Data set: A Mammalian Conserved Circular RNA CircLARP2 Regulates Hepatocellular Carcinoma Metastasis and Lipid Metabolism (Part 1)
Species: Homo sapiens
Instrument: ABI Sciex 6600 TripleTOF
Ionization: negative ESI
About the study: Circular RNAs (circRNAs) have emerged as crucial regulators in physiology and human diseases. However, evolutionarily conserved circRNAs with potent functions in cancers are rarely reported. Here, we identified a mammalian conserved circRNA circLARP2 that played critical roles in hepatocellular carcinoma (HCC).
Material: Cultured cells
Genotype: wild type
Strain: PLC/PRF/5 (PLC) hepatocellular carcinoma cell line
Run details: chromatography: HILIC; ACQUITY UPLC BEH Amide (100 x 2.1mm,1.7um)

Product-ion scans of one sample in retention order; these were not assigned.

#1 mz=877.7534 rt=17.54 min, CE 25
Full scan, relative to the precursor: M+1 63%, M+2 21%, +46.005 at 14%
(741.6229, 0.65), (415.8267, 0.80), (301.9033, 1.00), (257.1459, 0.57), (246.2025, 0.64), (215.1563, 0.62), (85.0181, 0.58)

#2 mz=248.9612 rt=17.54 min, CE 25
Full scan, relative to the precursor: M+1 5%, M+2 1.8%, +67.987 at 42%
(180.9729, 0.02), (112.9849, 1.00)

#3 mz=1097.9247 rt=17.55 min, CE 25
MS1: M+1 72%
(1037.9022, 1.00), (753.6338, 0.58), (283.2670, 0.61), (209.8379, 0.18), (205.9933, 0.21), (183.1928, 0.22), (168.0432, 0.45), (118.1319, 0.17), (89.9180, 0.19), (78.9585, 0.17)

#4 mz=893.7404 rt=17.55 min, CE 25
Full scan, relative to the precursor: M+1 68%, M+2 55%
(492.5886, 0.76), (321.5878, 0.74), (311.6296, 0.70), (217.8498, 1.00)

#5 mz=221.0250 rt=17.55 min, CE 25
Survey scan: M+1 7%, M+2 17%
(221.0247, 0.89), (177.0346, 1.00), (133.0446, 0.15)

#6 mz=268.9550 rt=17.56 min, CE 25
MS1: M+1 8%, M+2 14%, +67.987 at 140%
(217.8482, 0.12), (200.9658, 0.25), (132.9789, 1.00), (85.1004, 0.10)

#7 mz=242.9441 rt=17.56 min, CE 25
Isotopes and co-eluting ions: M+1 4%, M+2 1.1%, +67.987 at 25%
(215.9158, 0.02), (189.0089, 0.01), (174.9559, 1.00), (146.9607, 0.25)

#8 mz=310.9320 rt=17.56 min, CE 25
(301.9496, 0.07), (174.9558, 1.00), (146.9610, 0.08)

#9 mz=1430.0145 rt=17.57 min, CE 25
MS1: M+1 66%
(894.6123, 0.19), (562.0913, 0.18), (468.9187, 0.16), (281.2501, 1.00), (255.2320, 0.25), (253.2166, 0.16), (249.2674, 0.18), (152.9958, 0.39), (140.8432, 0.17), (78.9580, 0.26)

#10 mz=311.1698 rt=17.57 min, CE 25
(311.1695, 0.86), (290.1938, 0.04), (234.0785, 0.04), (177.8632, 0.04), (174.9557, 1.00), (146.9611, 0.09), (81.9427, 0.04)

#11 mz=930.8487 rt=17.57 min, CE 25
(805.2403, 0.82), (378.6147, 0.71), (336.4836, 0.75), (255.2339, 0.88), (215.3289, 1.00), (215.3075, 0.91), (140.9262, 0.70), (104.5479, 0.75)

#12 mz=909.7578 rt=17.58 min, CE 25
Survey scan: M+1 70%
(458.9107, 1.00), (394.1511, 0.81), (272.1841, 0.85), (91.9647, 0.91)

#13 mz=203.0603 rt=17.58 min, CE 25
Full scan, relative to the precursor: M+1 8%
(203.0605, 0.25), (161.0129, 1.00), (160.8924, 0.08), (158.9973, 0.04), (158.9281, 0.06), (156.9990, 0.05), (118.9657, 0.10), (114.9384, 0.21), (113.0607, 0.04), (83.0414, 0.03)

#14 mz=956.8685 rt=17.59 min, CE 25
(352.2084, 0.61), (281.2498, 1.00), (185.7828, 0.60), (83.9626, 0.60)

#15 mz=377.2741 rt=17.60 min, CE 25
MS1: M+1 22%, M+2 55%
(340.6028, 1.00), (285.4139, 0.87), (272.1650, 0.83), (148.5074, 0.81), (137.2944, 0.92), (97.0214, 0.94), (77.4771, 0.76)

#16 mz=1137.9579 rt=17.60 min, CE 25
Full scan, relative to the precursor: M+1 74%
(1077.9292, 1.00), (469.4109, 0.73), (299.7518, 0.64), (231.9362, 0.59)

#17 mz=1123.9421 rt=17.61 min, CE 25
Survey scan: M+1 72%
(1103.4524, 0.60), (1063.9287, 1.00), (880.5800, 0.53), (779.6468, 0.56), (367.3451, 0.54), (301.9019, 0.84), (281.2498, 0.68), (226.2050, 0.58)

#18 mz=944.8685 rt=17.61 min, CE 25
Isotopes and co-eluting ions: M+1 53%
(800.0900, 0.67), (301.9021, 1.00), (281.2505, 0.99), (254.8127, 0.58), (251.0100, 0.55)

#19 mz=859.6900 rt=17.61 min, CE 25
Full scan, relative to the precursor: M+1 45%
(799.6732, 1.00), (312.0327, 0.19), (244.6326, 0.23), (217.2242, 0.21), (214.4684, 0.65), (186.2997, 0.18), (161.7842, 0.20), (141.2655, 0.20), (107.4675, 0.19)

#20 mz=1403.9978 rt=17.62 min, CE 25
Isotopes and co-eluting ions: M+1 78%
(836.5643, 0.26), (673.4825, 0.42), (409.2363, 0.20), (281.2487, 0.52), (255.2345, 1.00), (152.9956, 0.59), (78.9584, 0.31)

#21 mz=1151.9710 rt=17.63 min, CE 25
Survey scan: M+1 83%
(1091.9559, 1.00), (781.6637, 0.54), (726.6550, 0.34), (419.3368, 0.35), (365.9995, 0.39), (309.2804, 0.43), (215.2591, 0.71)

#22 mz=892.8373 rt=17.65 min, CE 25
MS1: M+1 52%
(579.9102, 0.73), (499.8741, 1.00), (351.2638, 0.81), (330.7624, 0.70), (216.2350, 0.82), (108.0874, 0.77)

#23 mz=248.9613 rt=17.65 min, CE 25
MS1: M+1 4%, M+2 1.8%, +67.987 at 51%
(180.9723, 0.02), (112.9849, 1.00)

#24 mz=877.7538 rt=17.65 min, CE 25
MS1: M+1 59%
(545.8495, 0.56), (301.9478, 1.00), (270.1931, 0.41), (200.0719, 0.40), (174.1044, 0.41)

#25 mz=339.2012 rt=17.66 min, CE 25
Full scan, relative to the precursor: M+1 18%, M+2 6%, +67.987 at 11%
(339.2012, 1.00), (302.0399, 0.03), (203.9381, 0.04), (202.9639, 0.04), (200.1743, 0.03), (134.9766, 0.04), (119.8596, 0.02)

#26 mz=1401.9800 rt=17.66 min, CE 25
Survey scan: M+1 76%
(1354.7162, 0.31), (1118.8748, 0.26), (1079.2426, 0.25), (738.2544, 0.24), (716.2203, 0.24), (281.2507, 1.00), (255.2327, 0.44), (253.2197, 0.67), (152.9963, 0.48), (78.9582, 0.52)

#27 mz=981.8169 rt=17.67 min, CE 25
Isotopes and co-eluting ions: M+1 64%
(941.6188, 0.59), (290.2568, 0.47), (248.9555, 0.43), (215.8293, 1.00), (176.0942, 0.52), (134.1298, 0.43), (108.0607, 0.43), (78.9080, 0.41)

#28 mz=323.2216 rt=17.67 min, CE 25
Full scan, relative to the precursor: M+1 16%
(323.2234, 0.56), (255.7813, 0.11), (255.2340, 1.00), (217.8419, 0.13)

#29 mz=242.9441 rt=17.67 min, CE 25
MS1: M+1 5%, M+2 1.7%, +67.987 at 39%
(189.0081, 0.02), (174.9559, 1.00), (146.9608, 0.24)

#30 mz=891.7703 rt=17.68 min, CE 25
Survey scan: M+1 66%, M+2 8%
(707.8122, 0.40), (301.9034, 1.00), (194.1236, 0.41), (132.3977, 0.41), (112.1894, 0.38)
